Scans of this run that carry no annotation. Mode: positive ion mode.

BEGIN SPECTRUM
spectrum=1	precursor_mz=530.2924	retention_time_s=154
Peak m/z	Rel. Int.
229.1535	1000
155.0813	480
217.1361	183
245.1269	130
230.1567	99
286.1752	95
218.1355	89
130.0646	85
274.1522	85
127.0907	84
384.2356	79
211.0857	78
183.0948	76
183.1508	68
199.1375	68
214.0782	65
383.2320	62
255.1824	61
END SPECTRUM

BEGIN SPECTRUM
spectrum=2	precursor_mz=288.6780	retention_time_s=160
Peak m/z	Rel. Int.
110.0722	1000
223.1522	487
178.1341	163
116.0724	148
251.1511	148
206.1249	121
111.0723	110
183.1674	81
198.0896	73
124.0585	66
166.0673	66
233.1463	63
182.9998	59
126.0256	58
181.0999	58
155.0953	56
213.0999	51
246.1204	51
END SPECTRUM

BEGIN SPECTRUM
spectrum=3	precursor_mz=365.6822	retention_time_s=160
Peak m/z	Rel. Int.
167.0800	1000
244.1679	677
217.1313	422
147.1126	311
129.0995	222
226.1536	163
130.0830	149
70.0684	118
104.0516	101
205.0816	90
215.0957	90
195.0746	83
229.1055	83
265.1337	83
166.0213	76
235.9700	76
114.0666	73
245.1514	73
END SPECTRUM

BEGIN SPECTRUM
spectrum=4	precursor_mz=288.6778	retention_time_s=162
Peak m/z	Rel. Int.
110.0704	1000
223.1552	646
178.1322	609
251.1475	342
179.1394	190
116.0685	186
95.0608	124
111.0778	107
224.1496	100
191.1334	83
159.0658	77
177.0564	75
205.1367	73
174.1381	70
252.1417	70
93.0405	68
149.1136	66
206.1238	66
END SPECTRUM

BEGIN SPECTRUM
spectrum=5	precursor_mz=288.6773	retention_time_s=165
Peak m/z	Rel. Int.
110.0725	1000
223.1546	447
178.1326	285
116.0712	240
111.0777	135
70.0650	130
251.1492	124
83.0627	111
224.1582	92
95.0595	83
237.0792	54
84.0765	51
243.0802	49
167.1568	48
205.1366	48
236.0755	48
240.0882	48
229.1732	45
END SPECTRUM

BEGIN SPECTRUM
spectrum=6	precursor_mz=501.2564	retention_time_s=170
Peak m/z	Rel. Int.
230.1124	1000
155.0813	361
337.2231	348
213.0850	346
261.1142	275
252.1395	249
183.1438	231
233.1263	231
217.1403	213
408.1805	147
301.1859	135
245.1315	128
70.0650	123
229.1006	123
365.2104	121
166.0867	114
246.1300	107
387.2047	107
END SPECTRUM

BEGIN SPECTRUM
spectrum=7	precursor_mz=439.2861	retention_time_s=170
Peak m/z	Rel. Int.
229.1545	1000
326.2046	790
211.1406	248
183.1515	207
327.2127	126
70.0650	113
230.1586	108
213.1292	97
86.0954	76
182.1210	70
287.1392	68
430.1872	68
310.6623	67
201.1388	63
285.1229	63
311.0781	59
159.0090	58
239.1305	58
END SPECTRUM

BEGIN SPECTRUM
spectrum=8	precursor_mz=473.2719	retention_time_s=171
Peak m/z	Rel. Int.
229.1505	1000
217.1330	622
247.0495	437
120.0796	291
86.0927	204
188.1047	199
387.1388	184
360.2083	180
70.0636	170
133.0911	170
338.6681	170
221.0725	160
143.0582	151
431.1396	151
179.0034	146
193.0852	141
471.2607	141
241.1257	136
END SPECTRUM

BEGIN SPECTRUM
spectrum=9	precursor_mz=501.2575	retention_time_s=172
Peak m/z	Rel. Int.
230.1133	1000
337.2237	383
233.1243	376
155.0801	335
213.0854	320
252.1387	270
231.1166	218
183.1495	160
261.1273	143
204.1412	136
217.1317	113
387.2017	113
70.0667	107
408.1927	104
399.2033	94
184.0728	93
301.1898	91
269.1619	89
END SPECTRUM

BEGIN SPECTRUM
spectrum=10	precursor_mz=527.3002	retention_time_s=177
Peak m/z	Rel. Int.
229.1539	1000
155.0809	357
127.0876	201
376.2179	97
245.1210	95
211.0851	80
89.0569	78
274.1590	78
380.1472	74
120.0726	72
159.0894	72
383.2356	72
230.1638	70
267.0984	70
241.0959	66
249.1592	61
470.2096	61
307.0328	59
END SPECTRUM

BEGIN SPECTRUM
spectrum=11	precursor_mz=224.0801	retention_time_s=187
Peak m/z	Rel. Int.
179.0586	1000
180.0613	416
207.0536	377
197.0686	145
181.0707	115
152.0441	106
153.0437	69
208.0570	65
182.0780	60
224.0820	45
170.0604	35
146.0622	33
120.0237	32
129.0485	32
171.0589	31
END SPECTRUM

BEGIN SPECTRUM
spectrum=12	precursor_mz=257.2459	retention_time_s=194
Peak m/z	Rel. Int.
159.0652	1000
175.0603	949
186.0610	335
147.0679	289
242.1517	289
162.0508	269
172.0770	259
146.0594	218
119.0621	208
184.0876	183
216.9504	178
214.1243	162
198.0860	157
178.0666	147
204.1604	147
183.0685	137
196.0727	137
212.1051	112
END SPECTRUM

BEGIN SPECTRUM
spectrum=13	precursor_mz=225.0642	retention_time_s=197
Peak m/z	Rel. Int.
179.0601	1000
207.0545	413
180.0575	301
225.0662	215
178.0275	183
197.0695	115
208.0591	110
125.0399	81
206.0134	81
106.0570	71
138.0484	71
196.9126	71
159.0733	64
176.0396	64
146.0623	61
153.0302	61
120.0447	51
178.9182	51
END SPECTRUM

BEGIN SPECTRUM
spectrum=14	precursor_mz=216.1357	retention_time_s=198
Peak m/z	Rel. Int.
159.0686	1000
216.1387	892
173.0790	165
172.0743	147
160.0728	122
158.0571	75
130.0612	69
102.9750	51
186.0632	47
189.9362	39
END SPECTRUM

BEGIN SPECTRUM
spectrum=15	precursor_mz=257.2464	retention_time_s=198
Peak m/z	Rel. Int.
175.0635	1000
188.0653	779
159.0653	533
176.0650	312
146.0581	287
160.0837	287
174.0830	279
147.0731	254
148.0720	254
200.0961	229
252.9346	229
172.0705	221
186.1001	221
212.1051	213
162.0617	205
177.0813	205
242.1562	197
246.1900	197
END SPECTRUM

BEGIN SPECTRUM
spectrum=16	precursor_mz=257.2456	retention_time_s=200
Peak m/z	Rel. Int.
175.0618	1000
147.0687	402
188.0716	392
159.0627	312
120.0796	233
185.0748	228
186.0494	212
174.0524	175
148.0642	153
212.1144	138
226.1240	132
196.0727	122
200.0818	122
213.0809	116
158.0620	106
172.0743	101
173.0921	101
194.0874	101
END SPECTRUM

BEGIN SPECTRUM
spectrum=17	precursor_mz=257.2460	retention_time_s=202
Peak m/z	Rel. Int.
175.0625	1000
159.0671	628
147.0732	363
188.0723	295
162.0527	265
186.0809	261
179.0547	201
160.0798	188
184.0703	184
199.9294	171
236.9376	158
172.0757	154
104.0450	145
132.0417	137
144.0434	128
183.0685	115
196.0816	115
187.0659	107
END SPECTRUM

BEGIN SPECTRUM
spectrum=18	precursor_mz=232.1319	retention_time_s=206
Peak m/z	Rel. Int.
159.0674	1000
232.1317	797
186.0900	438
172.0749	264
162.0574	249
175.0625	168
176.0698	110
230.1539	86
160.0705	84
130.0640	66
158.0540	60
171.8783	55
174.0830	55
77.0361	53
131.0766	51
163.0576	48
173.0797	48
201.1208	48
END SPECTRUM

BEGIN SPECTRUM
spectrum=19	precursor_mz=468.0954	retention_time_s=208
Peak m/z	Rel. Int.
247.0458	1000
207.0511	208
319.2361	113
244.1429	111
277.0331	106
265.0602	104
274.0705	102
253.0565	93
254.0482	86
269.0288	82
208.0563	80
213.1644	77
237.0358	75
264.9876	75
255.0490	73
241.1352	71
262.0490	71
317.0523	71
END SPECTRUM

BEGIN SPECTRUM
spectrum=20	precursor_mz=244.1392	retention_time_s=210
Peak m/z	Rel. Int.
159.0630	1000
184.0721	627
172.0750	557
160.0681	268
186.0862	268
242.1461	237
185.0798	193
167.0738	176
198.0915	162
188.0696	140
197.0824	140
170.0530	132
199.1089	132
146.0237	127
187.0483	127
193.1028	118
175.0598	114
161.0813	110
END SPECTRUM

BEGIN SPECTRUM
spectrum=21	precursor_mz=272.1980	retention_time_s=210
Peak m/z	Rel. Int.
272.1993	1000
159.0683	395
270.1872	337
185.0833	279
184.0758	255
172.0744	250
176.0733	158
188.0696	111
186.0955	100
120.0796	84
198.0769	84
214.1149	82
131.0693	79
207.0561	76
175.0598	71
256.1600	71
81.0705	68
160.0678	68
END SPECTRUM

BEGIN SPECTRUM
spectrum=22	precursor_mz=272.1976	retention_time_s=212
Peak m/z	Rel. Int.
272.2000	1000
172.0763	388
159.0691	333
184.0730	271
270.1810	246
185.0882	176
168.0819	122
199.0738	70
228.1416	70
177.0476	64
162.0538	60
174.0917	60
160.0755	58
175.0642	54
256.1753	50
212.1054	45
231.9701	45
157.0861	39
END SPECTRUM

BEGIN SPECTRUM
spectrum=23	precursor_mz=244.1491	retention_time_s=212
Peak m/z	Rel. Int.
184.0738	1000
159.0707	713
160.0720	273
185.0802	254
200.0648	193
130.0644	178
175.0602	167
95.0816	124
187.0574	120
156.9184	116
158.0591	116
214.1059	116
186.0621	113
190.0858	113
176.0652	102
202.0804	102
170.0571	98
144.0408	95
END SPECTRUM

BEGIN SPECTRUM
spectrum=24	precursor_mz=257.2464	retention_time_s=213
Peak m/z	Rel. Int.
175.0643	1000
159.0685	824
146.0621	644
188.0704	541
198.0896	450
184.0738	387
200.0940	288
147.0686	275
168.0808	252
176.0666	180
187.0574	180
185.0750	167
116.0492	153
186.0636	144
212.1054	140
158.0630	135
162.0501	135
130.0644	126
END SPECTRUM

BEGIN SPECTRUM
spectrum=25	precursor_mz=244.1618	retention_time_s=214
Peak m/z	Rel. Int.
159.0676	1000
172.0727	530
187.0865	229
199.0920	198
160.0640	190
185.0747	146
131.9684	138
147.0654	138
168.0805	134
140.0325	122
175.0599	107
184.0664	95
130.0642	87
131.0693	87
174.0914	83
144.0433	75
198.0770	75
END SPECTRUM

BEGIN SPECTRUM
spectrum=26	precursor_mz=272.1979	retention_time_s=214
Peak m/z	Rel. Int.
272.2005	1000
184.0770	436
270.1852	386
159.0721	322
185.0828	244
172.0734	197
160.0690	172
173.0720	172
175.0605	158
186.0980	119
174.0493	117
158.0540	100
145.0395	92
184.1481	56
END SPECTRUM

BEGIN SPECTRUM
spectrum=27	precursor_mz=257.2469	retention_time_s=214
Peak m/z	Rel. Int.
175.0595	1000
159.0677	522
188.0719	351
186.0602	292
172.0763	224
147.0651	189
184.0777	151
146.0628	138
198.0885	135
176.0710	127
162.0596	118
199.0971	103
198.9211	84
142.1220	77
132.0856	73
158.0599	73
174.0607	67
160.0636	62
END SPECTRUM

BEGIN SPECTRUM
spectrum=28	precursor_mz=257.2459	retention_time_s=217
Peak m/z	Rel. Int.
175.0619	1000
159.0662	713
147.0682	281
188.0668	268
186.0846	218
172.0763	198
176.0664	189
198.0893	165
184.0749	159
162.0608	122
160.0796	113
168.0803	113
146.0594	111
130.0658	96
200.1062	81
185.0854	79
199.0992	78
189.0736	68
END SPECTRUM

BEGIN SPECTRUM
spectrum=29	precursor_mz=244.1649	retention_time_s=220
Peak m/z	Rel. Int.
244.1681	1000
159.0688	628
172.0770	283
175.0611	204
186.0933	133
242.1528	98
147.0656	94
185.0836	86
160.0659	73
162.0557	66
184.0751	65
146.0547	64
135.9671	55
158.0644	49
117.0608	39
211.0763	39
145.0551	38
174.0842	38
END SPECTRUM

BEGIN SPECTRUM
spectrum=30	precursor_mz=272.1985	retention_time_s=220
Peak m/z	Rel. Int.
272.2002	1000
270.1839	688
159.0672	450
184.0739	351
168.0794	254
185.0847	225
172.0740	216
198.0953	149
186.0874	81
173.0756	74
193.0855	73
146.0523	64
144.0850	62
160.0685	61
175.0609	59
180.0114	57
167.0659	54
105.0684	52
END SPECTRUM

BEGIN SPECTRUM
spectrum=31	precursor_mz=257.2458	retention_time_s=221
Peak m/z	Rel. Int.
175.0617	1000
159.0689	890
162.0537	495
198.0919	447
188.0698	407
186.0867	383
172.0748	328
158.0576	230
146.0592	227
147.0628	177
184.0749	129
242.1612	127
160.0720	74
173.0840	74
176.0652	74
189.0854	74
97.0668	72
181.0906	72
END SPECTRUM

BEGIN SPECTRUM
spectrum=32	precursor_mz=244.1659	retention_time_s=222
Peak m/z	Rel. Int.
244.1691	1000
159.0676	589
172.0754	228
175.0578	157
186.0896	97
242.1510	82
174.0492	72
130.0642	70
185.0816	62
162.0535	49
173.0829	46
184.0824	45
161.0732	37
131.0619	34
192.0679	33
200.9489	32
147.0653	31
168.0804	31
END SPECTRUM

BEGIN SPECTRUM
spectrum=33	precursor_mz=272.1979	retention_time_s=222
Peak m/z	Rel. Int.
272.1992	1000
270.1868	515
159.0686	512
184.0761	384
185.0851	312
172.0739	311
160.0736	152
175.0581	127
216.1248	64
186.0793	60
214.1148	48
174.0577	45
198.0858	40
130.0714	39
199.1009	39
158.0582	36
170.9518	36
224.0392	36
END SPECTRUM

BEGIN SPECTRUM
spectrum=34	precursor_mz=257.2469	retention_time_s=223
Peak m/z	Rel. Int.
175.0620	1000
159.0674	589
188.0699	362
186.0822	262
162.0544	227
172.0734	227
184.0736	223
146.0565	161
198.0850	161
147.0666	138
242.1502	133
173.0865	102
189.0744	89
156.0851	85
160.0784	70
199.0948	67
203.0869	62
174.0477	58
END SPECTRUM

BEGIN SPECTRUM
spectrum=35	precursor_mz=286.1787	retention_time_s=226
Peak m/z	Rel. Int.
286.1826	1000
159.0664	955
270.1783	678
188.0697	518
198.0904	518
172.0744	510
184.0741	343
162.0511	336
197.0825	248
145.0472	241
183.0598	238
158.0792	234
160.0732	227
173.0724	227
175.0609	213
199.1010	189
146.0648	171
174.0563	164
END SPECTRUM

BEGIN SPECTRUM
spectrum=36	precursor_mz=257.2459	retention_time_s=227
Peak m/z	Rel. Int.
175.0622	1000
159.0688	628
186.0860	413
162.0541	304
188.0683	275
172.0756	222
198.0937	174
147.0681	169
158.0590	154
146.0624	119
130.0622	108
173.0826	82
176.0701	80
200.0981	77
187.0571	65
144.0456	64
214.1149	63
180.0710	59
END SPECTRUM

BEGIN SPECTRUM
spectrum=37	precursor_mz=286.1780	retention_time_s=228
Peak m/z	Rel. Int.
286.1776	1000
270.1845	850
159.0686	549
198.0901	382
184.0751	284
172.0794	265
186.0939	236
212.1112	197
160.0705	174
199.0917	165
175.0623	158
183.0663	152
130.0641	150
173.0834	124
176.0701	119
226.1237	108
162.0487	91
185.0857	82
END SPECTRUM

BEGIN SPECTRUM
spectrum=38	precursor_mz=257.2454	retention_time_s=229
Peak m/z	Rel. Int.
175.0628	1000
159.0664	959
188.0701	317
162.0542	307
186.0858	300
172.0732	231
146.0587	211
147.0653	165
198.0881	138
184.0746	117
158.0599	84
174.0513	80
156.0807	79
130.0620	76
202.0839	61
92.0590	57
176.0689	57
189.0760	57
END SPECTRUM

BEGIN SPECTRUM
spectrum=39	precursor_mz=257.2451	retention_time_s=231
Peak m/z	Rel. Int.
175.0617	1000
159.0661	582
162.0554	311
198.0895	283
186.0627	258
184.0736	215
172.0733	203
158.0566	200
147.0693	180
188.0685	151
146.0595	135
183.0664	117
160.0706	100
199.0927	76
185.0802	69
144.0487	64
200.1037	61
189.0834	59
END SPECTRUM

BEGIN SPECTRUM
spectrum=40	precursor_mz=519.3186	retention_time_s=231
Peak m/z	Rel. Int.
260.1653	1000
258.1501	312
261.1674	175
274.1701	38
330.9932	37
198.1037	35
242.1559	35
259.1611	34
371.0674	34
END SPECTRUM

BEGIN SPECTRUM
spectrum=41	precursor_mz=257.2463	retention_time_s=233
Peak m/z	Rel. Int.
175.0627	1000
159.0671	838
198.0905	482
184.0743	370
183.0681	316
172.0752	292
147.0655	250
188.0710	234
158.0614	205
146.0582	171
186.0775	125
176.0661	122
174.0523	113
212.1085	113
189.0741	101
162.0521	98
185.0848	95
200.0998	92
END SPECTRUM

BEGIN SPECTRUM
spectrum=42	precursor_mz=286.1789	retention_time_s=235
Peak m/z	Rel. Int.
286.1795	1000
198.0907	327
184.0753	316
159.0672	248
172.0788	220
183.0682	192
199.0966	163
162.0548	145
212.1096	144
186.0601	105
270.1823	105
158.0583	97
188.0706	97
201.0755	85
185.0807	73
240.1369	69
175.0629	66
146.0567	64
END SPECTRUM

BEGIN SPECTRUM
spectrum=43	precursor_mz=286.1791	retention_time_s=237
Peak m/z	Rel. Int.
286.1811	1000
198.0909	382
159.0702	310
184.0736	253
175.0612	229
162.0554	181
188.0723	168
172.0781	146
183.0644	132
158.0590	109
174.0584	102
176.0673	99
186.0807	98
130.0643	96
226.1233	88
154.0649	76
185.0784	76
200.0807	76
END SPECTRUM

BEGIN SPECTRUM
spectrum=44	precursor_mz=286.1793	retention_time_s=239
Peak m/z	Rel. Int.
286.1799	1000
159.0671	430
198.0910	412
184.0703	297
175.0640	228
162.0553	208
172.0747	202
183.0675	150
158.0573	137
185.0847	134
160.0772	105
146.0539	91
284.2006	83
156.0768	79
212.1087	73
132.0416	70
214.1163	70
173.0707	59
END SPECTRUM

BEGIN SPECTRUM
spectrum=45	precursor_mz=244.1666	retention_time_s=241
Peak m/z	Rel. Int.
244.1661	1000
159.0665	299
172.0765	196
175.0621	121
186.0586	103
242.1520	103
160.0691	83
112.9934	61
201.0812	61
184.0734	53
162.0536	48
230.9322	40
147.0987	38
174.0574	38
231.1357	38
173.0797	36
185.0921	35
203.0780	35
END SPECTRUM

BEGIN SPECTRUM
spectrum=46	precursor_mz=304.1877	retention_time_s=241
Peak m/z	Rel. Int.
286.1796	1000
175.0609	405
146.0592	294
287.1763	190
176.0699	130
186.0624	108
284.1735	108
185.0835	92
162.0510	84
182.9823	77
188.0808	77
147.0732	75
173.9905	75
201.0793	72
189.0809	70
216.1062	67
163.1102	65
167.0822	65
END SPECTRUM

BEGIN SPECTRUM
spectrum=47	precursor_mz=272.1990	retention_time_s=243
Peak m/z	Rel. Int.
272.1998	1000
270.1841	427
159.0674	354
184.0751	216
172.0762	200
185.0812	161
173.0817	76
160.0697	56
186.0886	53
198.0900	36
168.0786	31
175.0622	25
158.0588	20
214.1261	17
183.0639	16
145.0473	14
187.0939	13
END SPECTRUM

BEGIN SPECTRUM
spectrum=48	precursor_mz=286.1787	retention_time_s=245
Peak m/z	Rel. Int.
286.1795	1000
159.0670	625
175.0622	390
184.0770	334
198.0883	329
188.0712	216
162.0557	214
172.0751	137
183.0660	133
158.0610	123
185.0818	117
147.0672	110
186.0821	101
284.1972	98
199.0946	89
240.1413	88
146.0584	86
176.0695	70
END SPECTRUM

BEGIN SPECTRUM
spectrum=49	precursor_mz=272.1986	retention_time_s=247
Peak m/z	Rel. Int.
272.2011	1000
159.0677	626
270.1849	438
184.0748	364
172.0752	242
185.0832	227
186.0875	114
160.0718	71
168.0817	57
173.0820	45
175.0631	40
198.0911	33
169.0856	23
130.0618	19
146.0620	19
END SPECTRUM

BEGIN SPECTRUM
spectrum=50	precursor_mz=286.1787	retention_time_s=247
Peak m/z	Rel. Int.
286.1808	1000
159.0674	674
198.0904	480
184.0761	397
175.0611	296
172.0747	255
162.0552	246
186.0643	161
158.0590	132
185.0778	118
183.0659	117
240.1369	115
146.0618	105
173.0818	102
199.0914	101
174.0590	96
188.0677	85
156.0793	74
END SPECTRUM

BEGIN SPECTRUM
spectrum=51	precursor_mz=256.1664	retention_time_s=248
Peak m/z	Rel. Int.
186.0535	1000
175.0612	995
172.0748	370
146.0599	294
188.0693	240
159.0680	230
173.0888	165
200.0674	146
202.0921	136
174.0494	128
147.0687	119
187.0592	106
185.0792	86
184.0685	84
168.0806	81
197.1183	79
68.0616	77
154.0728	77
END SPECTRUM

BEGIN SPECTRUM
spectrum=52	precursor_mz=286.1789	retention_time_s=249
Peak m/z	Rel. Int.
286.1810	1000
159.0673	991
198.0909	549
162.0534	458
184.0741	435
175.0617	422
186.0836	305
172.0744	175
176.0673	153
188.0685	143
183.0646	128
174.0533	125
147.0680	117
185.0826	110
199.0919	104
158.0644	87
201.0837	81
212.1121	74
END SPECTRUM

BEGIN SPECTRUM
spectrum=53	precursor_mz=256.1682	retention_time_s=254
Peak m/z	Rel. Int.
186.0558	1000
175.0612	602
184.0762	485
185.0821	327
256.1682	325
172.0777	292
159.0685	247
188.0703	159
147.0665	142
187.0625	130
173.0813	127
174.0559	103
146.0592	102
130.0646	81
162.0567	74
217.7873	53
175.2207	49
161.0575	46
END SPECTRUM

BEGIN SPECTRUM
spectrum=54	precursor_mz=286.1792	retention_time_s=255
Peak m/z	Rel. Int.
286.1801	1000
198.0889	628
159.0670	576
184.0737	454
175.0616	334
158.0593	189
183.0663	171
172.0754	161
185.0794	151
162.0552	149
188.0711	124
212.1046	117
240.1375	112
146.0558	89
176.0706	83
199.0952	75
160.0729	68
174.0548	61
END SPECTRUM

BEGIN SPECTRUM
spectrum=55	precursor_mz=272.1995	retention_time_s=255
Peak m/z	Rel. Int.
272.2003	1000
270.1837	567
159.0677	354
184.0742	252
185.0811	196
172.0745	185
160.0709	81
186.0865	67
173.0802	55
168.0795	46
175.0639	27
158.0598	25
198.0915	25
END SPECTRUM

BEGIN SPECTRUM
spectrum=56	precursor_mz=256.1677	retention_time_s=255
Peak m/z	Rel. Int.
159.0663	1000
186.0570	728
172.0722	606
175.0586	396
256.1668	359
184.0764	356
185.0805	156
168.0805	113
160.0742	111
200.0655	100
173.0752	94
189.0762	87
202.0833	87
176.0733	78
158.0554	72
201.0779	72
130.0620	71
210.0861	57
END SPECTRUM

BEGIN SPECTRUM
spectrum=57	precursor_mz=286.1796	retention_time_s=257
Peak m/z	Rel. Int.
286.1796	1000
159.0681	591
184.0741	511
175.0611	468
198.0913	450
186.0842	263
162.0540	202
172.0753	171
188.0704	156
183.0668	151
185.0786	146
199.0931	141
240.1364	132
158.0587	127
212.1032	112
160.0705	95
226.1220	86
284.1983	66
END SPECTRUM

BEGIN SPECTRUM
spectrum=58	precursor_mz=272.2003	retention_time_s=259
Peak m/z	Rel. Int.
272.2018	1000
270.1863	463
159.0681	422
184.0753	284
185.0820	203
172.0751	169
186.0884	74
160.0703	63
173.0804	45
168.0811	36
175.0631	34
198.0890	28
188.0718	19
158.0577	17
199.0947	15
END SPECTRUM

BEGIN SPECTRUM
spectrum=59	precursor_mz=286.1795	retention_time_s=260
Peak m/z	Rel. Int.
286.1800	1000
159.0679	413
198.0895	259
175.0614	256
184.0748	214
162.0525	205
172.0753	176
188.0710	140
186.0830	120
158.0591	83
183.0690	81
173.0820	71
212.1079	71
160.0734	67
176.0694	65
199.0958	65
284.2022	46
174.0533	42
END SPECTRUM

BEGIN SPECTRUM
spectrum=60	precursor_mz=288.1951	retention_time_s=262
Peak m/z	Rel. Int.
288.1956	1000
159.0672	376
286.1796	348
175.0610	178
184.0749	139
198.0900	108
172.0749	105
162.0551	104
186.0833	89
158.0584	62
160.0725	61
185.0810	60
188.0708	57
183.0668	49
147.0677	39
146.0586	32
212.1065	30
199.0941	26
END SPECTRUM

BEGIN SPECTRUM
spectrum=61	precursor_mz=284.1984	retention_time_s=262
Peak m/z	Rel. Int.
159.0663	1000
198.0913	970
184.0755	632
186.0555	488
175.0607	433
188.0696	411
158.0589	354
284.1979	353
162.0534	327
172.0745	265
185.0823	264
183.0679	244
212.1064	204
199.0975	182
240.1411	180
202.0845	176
174.0539	164
176.0686	148
END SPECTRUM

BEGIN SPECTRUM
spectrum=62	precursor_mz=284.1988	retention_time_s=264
Peak m/z	Rel. Int.
184.0754	1000
198.0920	969
159.0676	927
186.0570	517
172.0730	473
183.0686	441
284.2018	400
162.0547	337
175.0642	292
158.0578	264
146.0620	223
185.0840	200
226.1205	191
188.0665	190
176.0724	181
212.1055	171
174.0543	164
240.1408	154
END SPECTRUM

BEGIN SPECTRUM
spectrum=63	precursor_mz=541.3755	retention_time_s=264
Peak m/z	Rel. Int.
270.1861	1000
272.2012	914
271.1910	147
273.2025	135
END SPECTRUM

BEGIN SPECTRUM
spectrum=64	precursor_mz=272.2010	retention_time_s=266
Peak m/z	Rel. Int.
272.2018	1000
270.1866	490
159.0684	397
184.0754	328
172.0748	218
185.0815	194
186.0881	82
160.0716	78
168.0795	47
173.0808	44
198.0909	38
175.0613	18
199.0963	18
158.0585	16
130.0639	15
END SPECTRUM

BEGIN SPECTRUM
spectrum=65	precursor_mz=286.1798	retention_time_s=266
Peak m/z	Rel. Int.
286.1807	1000
159.0675	511
198.0901	502
184.0749	361
175.0615	194
186.0821	161
162.0541	154
158.0592	149
185.0814	132
172.0756	132
183.0672	130
212.1059	127
188.0684	99
146.0589	90
199.0954	79
226.1227	77
240.1382	77
176.0674	65
END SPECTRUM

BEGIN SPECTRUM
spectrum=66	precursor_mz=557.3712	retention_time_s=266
Peak m/z	Rel. Int.
286.1809	1000
270.1865	776
272.2010	550
288.1954	449
287.1860	236
271.1896	159
273.2067	138
159.0706	57
162.0578	44
198.0935	44
289.2019	42
411.5020	41
185.0863	37
252.7471	34
END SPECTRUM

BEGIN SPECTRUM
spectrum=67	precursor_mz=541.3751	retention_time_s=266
Peak m/z	Rel. Int.
270.1860	1000
272.2025	513
273.2083	218
271.1911	179
288.1909	48
286.1797	39
185.0832	32
287.1820	30
END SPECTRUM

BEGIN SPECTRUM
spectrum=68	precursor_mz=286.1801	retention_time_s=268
Peak m/z	Rel. Int.
286.1798	1000
159.0671	404
198.0907	394
184.0748	322
175.0625	175
172.0751	174
162.0553	164
183.0671	135
158.0593	112
185.0807	109
188.0689	81
199.0965	74
212.1055	71
240.1359	69
160.0713	62
186.0734	61
174.0534	49
146.0607	48
END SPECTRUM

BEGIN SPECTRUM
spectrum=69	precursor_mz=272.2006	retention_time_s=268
Peak m/z	Rel. Int.
272.2013	1000
270.1855	385
159.0676	374
184.0754	249
172.0752	168
185.0809	159
160.0707	68
186.0872	64
175.0617	56
168.0800	51
173.0798	41
198.0889	31
188.0729	16
158.0586	16
130.0635	14
147.0654	13
END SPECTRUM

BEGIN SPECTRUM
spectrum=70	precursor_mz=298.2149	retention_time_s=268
Peak m/z	Rel. Int.
298.2155	1000
159.0670	457
172.0730	427
296.1994	144
184.0732	81
173.0809	59
160.0744	55
186.0940	48
198.0899	21
210.0887	21
197.0790	20
92.0589	19
174.0567	19
272.1321	19
146.0488	17
156.0885	17
171.0683	17
185.0786	17
END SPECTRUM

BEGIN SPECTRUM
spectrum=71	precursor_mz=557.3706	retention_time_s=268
Peak m/z	Rel. Int.
272.1997	1000
286.1800	917
270.1854	743
288.1928	323
287.1835	181
273.2057	118
271.1830	97
284.1967	89
159.0658	75
172.0728	75
391.0230	62
186.0990	56
270.0855	51
446.7088	51
162.0532	50
491.0992	47
228.1312	44
347.1895	44
END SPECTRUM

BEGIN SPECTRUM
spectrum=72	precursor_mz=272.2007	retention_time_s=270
Peak m/z	Rel. Int.
272.2021	1000
270.1863	369
159.0681	313
184.0760	282
185.0817	186
172.0745	159
186.0876	74
175.0621	60
160.0710	59
168.0811	52
173.0805	35
198.0899	22
188.0698	19
158.0611	15
130.0649	12
END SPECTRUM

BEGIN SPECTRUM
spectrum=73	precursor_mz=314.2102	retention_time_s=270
Peak m/z	Rel. Int.
314.2128	1000
159.0670	423
172.0755	295
175.0603	268
158.0583	253
183.0657	188
184.0751	143
188.0732	127
186.0857	119
224.1012	114
230.1189	114
176.0647	110
146.0591	101
198.0887	92
174.0536	90
238.1258	90
162.0570	89
185.0800	83
END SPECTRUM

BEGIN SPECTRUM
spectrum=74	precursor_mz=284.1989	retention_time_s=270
Peak m/z	Rel. Int.
186.0555	1000
159.0677	943
284.2008	928
175.0617	572
198.0883	553
184.0763	416
172.0762	388
160.0733	308
147.0655	267
188.0692	240
146.0567	218
158.0576	169
212.1082	142
202.0820	141
162.0542	132
130.0655	128
199.0928	121
185.0821	117
END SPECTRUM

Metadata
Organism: Pseudomonas aeruginosa
Acquired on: microTOF LC
Strain: PA14
Extract: ethyl acetate/methanol
Genotype: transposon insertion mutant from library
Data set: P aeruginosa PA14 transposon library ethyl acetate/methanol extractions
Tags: proteomics
